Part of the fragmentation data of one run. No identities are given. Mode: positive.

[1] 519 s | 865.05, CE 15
823.99=1.000
826.13=0.632
771.74=0.619
766.21=0.508
120.08=0.468
850.72=0.452
129.10=0.446
837.77=0.445
86.10=0.442
824.57=0.438

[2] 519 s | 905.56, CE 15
749.57=1.000
876.19=0.845
745.62=0.820
893.54=0.773
905.82=0.758
136.07=0.717
876.95=0.690
871.75=0.662
862.34=0.628
856.25=0.625

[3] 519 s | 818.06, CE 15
740.34=1.000
120.08=0.868
773.57=0.833
136.07=0.821
717.85=0.799
817.73=0.797
752.15=0.795
86.10=0.751
747.20=0.722
784.94=0.642

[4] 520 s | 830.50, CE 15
86.10=1.000
785.31=0.979
774.43=0.839
793.22=0.710
748.96=0.699
774.32=0.699
765.80=0.629
794.87=0.604
693.94=0.598
768.50=0.581

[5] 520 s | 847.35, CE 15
847.74=1.000
794.15=0.853
801.21=0.821
129.10=0.615
617.61=0.571
821.05=0.555
84.08=0.514
120.08=0.452
818.12=0.449
840.76=0.444

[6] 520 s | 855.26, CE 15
54.93=1.000
50.44=0.933
99.41=0.926
138.80=0.867
150.14=0.867
62.43=0.813
848.05=0.798
87.06=0.791
827.41=0.789
57.20=0.739

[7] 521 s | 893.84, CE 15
894.21=1.000
775.82=0.995
86.10=0.885
84.08=0.844
129.10=0.831
826.94=0.792
889.82=0.777
848.20=0.707
194.31=0.703
851.41=0.681

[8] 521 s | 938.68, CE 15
938.83=1.000
760.84=0.776
919.23=0.675
827.35=0.644
933.98=0.616
876.74=0.567
809.96=0.548
934.68=0.478
906.28=0.450
70.06=0.426

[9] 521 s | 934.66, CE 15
920.93=1.000
776.33=0.933
832.32=0.775
920.22=0.720
935.01=0.662
875.41=0.631
818.22=0.566
851.94=0.547
894.06=0.521
930.76=0.493

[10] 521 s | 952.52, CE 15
952.21=1.000
937.57=0.779
942.75=0.595
914.63=0.580
952.65=0.577
936.28=0.566
879.47=0.534
129.10=0.525
952.62=0.523
952.38=0.510

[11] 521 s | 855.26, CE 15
787.20=1.000
129.10=0.795
818.24=0.788
821.19=0.781
735.51=0.614
86.10=0.599
827.49=0.493
84.08=0.491
839.91=0.490
815.36=0.403

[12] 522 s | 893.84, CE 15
873.83=1.000
815.25=0.821
129.10=0.779
888.01=0.667
894.02=0.588
881.57=0.582
873.46=0.563
105.25=0.557
816.45=0.553
772.72=0.540

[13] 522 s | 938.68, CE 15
917.52=1.000
934.58=0.867
886.95=0.822
821.57=0.819
926.44=0.775
918.17=0.739
837.41=0.720
832.07=0.657
935.90=0.640
821.69=0.628

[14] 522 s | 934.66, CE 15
836.26=1.000
913.36=0.983
911.38=0.842
887.61=0.829
932.75=0.810
864.51=0.688
929.70=0.617
934.90=0.584
920.05=0.579
908.10=0.567

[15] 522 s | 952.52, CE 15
944.29=1.000
916.45=0.860
948.54=0.750
129.10=0.740
942.00=0.727
952.84=0.635
940.36=0.629
86.10=0.619
947.72=0.588
904.21=0.585

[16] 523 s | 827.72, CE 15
73.90=1.000
61.57=0.973
56.41=0.944
50.52=0.840
59.17=0.783
246.25=0.778
69.56=0.777
92.83=0.728
118.29=0.727
352.23=0.722

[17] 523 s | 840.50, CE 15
129.10=1.000
837.32=0.586
245.27=0.536
840.29=0.533
831.59=0.532
823.79=0.520
766.80=0.506
695.40=0.493
783.80=0.481
84.04=0.469

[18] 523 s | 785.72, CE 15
363.85=1.000
785.51=0.737
86.10=0.695
120.08=0.613
717.36=0.613
268.95=0.607
84.08=0.506
694.87=0.428
772.96=0.386
129.10=0.379

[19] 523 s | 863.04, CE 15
862.65=1.000
739.19=0.876
835.52=0.700
129.10=0.645
787.23=0.609
786.41=0.593
120.08=0.542
853.46=0.536
841.35=0.521
258.08=0.479

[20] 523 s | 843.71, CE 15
841.96=1.000
129.10=0.928
120.08=0.779
840.61=0.668
746.48=0.663
843.65=0.662
843.94=0.576
110.25=0.562
842.17=0.555
84.08=0.546

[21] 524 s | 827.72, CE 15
774.12=1.000
776.73=0.814
129.10=0.760
819.57=0.651
820.54=0.628
136.07=0.596
825.76=0.578
786.53=0.561
86.10=0.513
815.37=0.488

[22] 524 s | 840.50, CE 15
120.08=1.000
710.84=0.863
129.10=0.832
86.10=0.611
84.08=0.600
136.07=0.564
816.93=0.540
831.21=0.492
840.44=0.487
781.80=0.458

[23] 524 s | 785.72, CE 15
120.54=1.000
86.10=0.959
757.39=0.572
762.89=0.554
695.79=0.502
120.08=0.491
720.88=0.446
758.53=0.423
765.91=0.411
676.03=0.402

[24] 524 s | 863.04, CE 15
835.87=1.000
859.31=0.888
771.28=0.862
851.02=0.837
818.73=0.570
830.18=0.555
846.98=0.550
120.08=0.494
808.44=0.488
86.10=0.486

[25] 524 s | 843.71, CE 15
120.08=1.000
800.22=0.971
129.10=0.896
821.04=0.886
136.07=0.762
673.31=0.759
774.39=0.720
130.11=0.700
712.26=0.685
721.53=0.653

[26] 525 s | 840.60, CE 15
64.52=1.000
119.42=0.945
779.71=0.887
54.06=0.849
129.10=0.835
113.45=0.800
75.90=0.734
61.00=0.729
58.59=0.702
59.58=0.696

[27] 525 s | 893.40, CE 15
129.10=1.000
891.22=0.987
893.79=0.843
86.10=0.791
816.92=0.751
878.39=0.740
338.71=0.737
120.08=0.735
890.51=0.709
823.73=0.696

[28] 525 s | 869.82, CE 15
854.00=1.000
129.10=0.935
120.08=0.913
832.83=0.882
813.09=0.838
668.28=0.719
824.14=0.657
110.07=0.596
86.10=0.546
857.58=0.505

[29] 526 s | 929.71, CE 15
929.48=1.000
895.11=0.743
832.06=0.607
916.69=0.597
814.61=0.578
120.08=0.505
927.84=0.457
763.10=0.447
920.42=0.426
830.53=0.373

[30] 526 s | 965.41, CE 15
919.71=1.000
884.44=0.930
954.25=0.886
959.62=0.807
868.94=0.775
647.27=0.725
963.62=0.725
955.74=0.683
823.85=0.664
869.00=0.664

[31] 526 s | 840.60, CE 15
120.08=1.000
786.68=0.941
129.10=0.716
86.10=0.661
84.08=0.565
824.64=0.542
830.18=0.540
70.06=0.537
837.10=0.518
735.94=0.512

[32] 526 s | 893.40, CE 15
891.18=1.000
872.68=0.958
129.10=0.949
744.29=0.949
86.10=0.947
795.75=0.855
842.74=0.766
870.01=0.759
860.34=0.746
717.91=0.673

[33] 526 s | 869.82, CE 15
119.15=1.000
785.63=0.759
86.09=0.695
792.84=0.688
839.43=0.601
844.99=0.543
741.95=0.502
858.94=0.485
856.72=0.469
825.23=0.459

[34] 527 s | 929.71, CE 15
155.56=1.000
920.46=0.986
200.13=0.806
901.09=0.706
873.65=0.645
923.80=0.557
840.65=0.542
847.83=0.537
913.84=0.507
929.95=0.506

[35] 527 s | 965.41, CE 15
965.43=1.000
883.84=0.788
962.96=0.696
894.07=0.645
786.29=0.632
965.75=0.626
838.46=0.597
942.92=0.579
862.27=0.563
961.45=0.549

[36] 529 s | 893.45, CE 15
844.08=1.000
832.70=0.872
663.11=0.813
129.10=0.731
888.09=0.669
893.71=0.596
893.65=0.587
851.47=0.533
880.23=0.512
893.21=0.503

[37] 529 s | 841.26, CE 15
830.10=1.000
120.08=0.821
129.10=0.795
84.08=0.621
836.01=0.568
136.08=0.521
70.06=0.509
830.26=0.492
841.37=0.489
86.10=0.426

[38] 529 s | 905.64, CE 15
902.35=1.000
786.35=0.596
842.35=0.571
905.45=0.539
884.76=0.481
873.02=0.416
821.60=0.389
898.21=0.388
805.67=0.365
836.95=0.339

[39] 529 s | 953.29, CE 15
953.62=1.000
953.43=0.855
866.31=0.610
953.49=0.509
913.34=0.478
894.56=0.431
939.00=0.406
953.29=0.376
953.46=0.366
953.39=0.365

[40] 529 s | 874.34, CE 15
864.09=1.000
743.58=0.989
129.10=0.904
874.29=0.884
834.58=0.874
819.66=0.780
829.65=0.750
874.40=0.741
812.93=0.701
660.54=0.613

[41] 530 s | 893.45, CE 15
129.10=1.000
120.08=0.937
893.71=0.862
84.08=0.742
893.76=0.742
823.95=0.723
887.63=0.713
856.88=0.687
893.45=0.679
889.94=0.671

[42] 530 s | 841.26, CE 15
129.10=1.000
839.02=0.817
839.47=0.692
120.08=0.687
700.05=0.661
84.08=0.660
813.98=0.621
841.04=0.561
832.28=0.522
841.57=0.508

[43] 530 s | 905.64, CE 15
854.81=1.000
888.86=0.939
900.35=0.841
897.64=0.829
879.85=0.786
890.66=0.721
874.58=0.704
871.46=0.580
899.32=0.575
831.67=0.574

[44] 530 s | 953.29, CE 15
933.74=1.000
953.54=0.864
953.36=0.837
953.30=0.730
950.14=0.591
797.28=0.584
129.10=0.572
791.53=0.556
947.98=0.553
924.97=0.550

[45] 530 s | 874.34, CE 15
874.02=1.000
867.28=0.964
869.78=0.859
764.68=0.771
874.71=0.760
120.08=0.750
871.60=0.744
136.07=0.729
792.52=0.723
860.09=0.655

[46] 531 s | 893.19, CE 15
743.47=1.000
817.18=0.944
842.61=0.937
797.20=0.936
776.69=0.914
86.61=0.849
837.67=0.832
75.08=0.809
57.81=0.806
792.56=0.786

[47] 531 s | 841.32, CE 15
120.08=1.000
85.16=0.985
129.10=0.963
825.03=0.779
838.85=0.625
84.08=0.617
836.08=0.566
841.43=0.542
793.28=0.447
768.73=0.431

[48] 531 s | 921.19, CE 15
915.33=1.000
905.83=0.958
906.99=0.848
905.60=0.771
834.99=0.720
872.34=0.701
876.83=0.655
913.23=0.631
915.45=0.616
874.80=0.567

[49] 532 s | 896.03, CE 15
874.00=1.000
895.94=0.909
819.42=0.848
747.56=0.726
129.10=0.654
895.98=0.557
876.47=0.493
884.65=0.492
110.07=0.480
120.08=0.460

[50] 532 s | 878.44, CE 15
870.96=1.000
767.62=0.722
136.07=0.637
866.44=0.627
788.28=0.590
120.08=0.554
739.72=0.532
818.93=0.520
86.10=0.475
848.76=0.419

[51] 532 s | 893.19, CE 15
717.42=1.000
129.10=0.984
862.17=0.942
86.10=0.885
84.08=0.871
888.52=0.778
824.48=0.741
869.71=0.738
717.93=0.714
893.16=0.712

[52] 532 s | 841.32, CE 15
120.08=1.000
841.17=0.854
129.10=0.736
830.37=0.723
830.73=0.690
803.71=0.655
747.34=0.637
84.08=0.618
773.70=0.556
86.10=0.529

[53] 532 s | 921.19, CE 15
917.13=1.000
804.63=0.810
878.89=0.732
783.19=0.639
762.98=0.614
819.67=0.604
136.07=0.537
854.87=0.506
916.55=0.500
872.37=0.469

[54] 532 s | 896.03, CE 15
867.09=1.000
891.05=0.717
887.41=0.653
759.65=0.582
120.08=0.572
129.10=0.539
789.71=0.539
732.81=0.537
889.23=0.517
815.41=0.508

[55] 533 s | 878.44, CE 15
738.04=1.000
806.43=0.914
744.52=0.632
858.71=0.609
878.17=0.583
86.10=0.577
816.08=0.553
825.14=0.530
784.22=0.526
865.34=0.522

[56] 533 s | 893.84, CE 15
891.42=1.000
108.02=0.840
892.29=0.811
69.75=0.810
880.97=0.807
807.12=0.793
51.84=0.776
852.22=0.763
79.70=0.735
258.98=0.701

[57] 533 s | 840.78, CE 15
816.47=1.000
828.36=0.829
839.20=0.804
129.10=0.789
90.76=0.560
749.75=0.536
84.08=0.524
840.74=0.522
763.82=0.514
798.59=0.487

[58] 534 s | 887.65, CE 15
866.39=1.000
70.06=0.723
881.25=0.675
835.10=0.644
746.93=0.638
876.34=0.612
838.93=0.578
120.08=0.576
835.36=0.529
874.89=0.506

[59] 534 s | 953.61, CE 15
953.50=1.000
953.55=0.823
852.83=0.772
951.19=0.741
953.42=0.653
953.63=0.653
855.60=0.646
953.29=0.625
953.53=0.615
917.19=0.602

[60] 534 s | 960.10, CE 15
940.37=1.000
942.33=0.912
861.82=0.796
854.93=0.687
856.63=0.634
942.99=0.597
891.00=0.565
934.51=0.542
932.94=0.537
956.82=0.536

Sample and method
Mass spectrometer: Waters SYNAPT G2-S
